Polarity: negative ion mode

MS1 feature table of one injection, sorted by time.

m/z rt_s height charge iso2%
183.012 366 1.5e1 - -
100.932 366 1.4e1 - -
125.870 366 9.1e0 - -
223.064 366 1.0e1 - -
429.187 367 2.0e1 - -
469.781 367 5.1e0 - -
118.931 367 8.1e0 - -
523.364 368 1.0e1 - -
519.316 369 2.9e1 - -
787.277 369 8.1e0 - -
122.895 369 8.1e0 - -
223.056 370 7.1e0 - -
125.933 370 4.1e0 - -
789.268 370 2.0e1 - -
190.930 370 9.4e0 - -
137.011 371 3.7e1 - -
551.184 371 2.7e1 - -
693.098 371 1.2e1 1 -
100.935 371 1.1e1 - -
526.083 371 4.1e0 - -
640.114 372 1.8e1 - -
162.984 372 1.2e1 - -
145.934 372 1.1e1 - -
125.901 372 4.1e0 - -
174.879 372 1.1e1 - -
134.988 373 1.5e1 - -
144.922 373 1.0e1 - -
272.794 373 4.1e0 - -
127.872 373 7.1e0 - -
125.933 373 4.1e0 - -
112.988 374 1.0e1 - -
889.168 374 6.1e0 - -
533.294 374 4.1e0 - -
523.355 374 2.2e1 - -
125.876 374 1.1e1 - -
183.011 374 1.0e1 - -
218.869 374 9.8e0 - -
102.951 376 2.8e1 - -
217.859 376 1.0e1 - -
658.219 376 4.1e0 - -
677.138 377 1.3e1 - -
173.870 377 1.5e1 - -
134.895 377 9.1e0 - -
577.319 377 8.1e0 - -
218.872 378 6.1e0 - -
583.149 378 5.1e0 - -
663.306 378 4.1e0 - -
206.972 379 1.4e1 - -
492.109 379 1.1e1 - -
103.917 379 1.0e1 - -
101.941 379 8.8e0 - -
660.223 379 4.1e0 - -
469.177 379 2.6e1 - -
657.121 379 6.1e0 - -
644.115 379 3.0e0 - -
146.938 380 1.5e1 - -
610.072 381 1.2e1 - -
135.121 381 1.5e1 - -
118.923 381 8.1e0 - -
145.934 382 1.3e1 - -
134.988 382 1.0e1 - -
469.785 382 6.1e0 - -
179.107 382 4.1e1 - -
123.901 382 6.5e0 - -
115.002 382 5.1e0 - -
438.030 383 3.5e1 - -
134.982 383 8.1e0 - -
223.103 383 1.8e1 - -
127.870 383 6.7e0 - -
678.148 383 6.1e0 - -
621.353 383 5.1e0 - -
103.921 384 2.0e1 - -
605.350 384 1.6e1 - -
757.032 384 9.1e0 - -
935.227 384 5.1e0 - -
146.944 385 1.7e1 - -
133.010 385 6.1e0 - -
180.110 385 6.1e0 - -
206.977 386 1.9e1 - -
642.128 386 1.3e1 - -
118.931 386 1.1e1 - -
183.011 387 1.6e1 - -
145.932 387 1.4e1 - -
133.015 387 6.1e0 - -
183.015 388 1.7e1 - -
117.930 388 1.7e1 - -
125.873 389 1.5e1 - -
607.358 389 1.0e1 - -
115.921 390 2.6e1 - -
128.929 390 7.1e0 - -
677.128 390 1.0e1 - -
162.895 391 5.1e0 - -
789.253 391 1.1e1 - -
229.016 392 6.1e0 - -
206.978 392 1.8e1 - -
183.018 393 1.3e1 - -
102.948 393 3.2e1 - -
471.189 393 2.7e1 - -
624.208 393 1.6e1 - -
134.993 394 1.2e1 - -
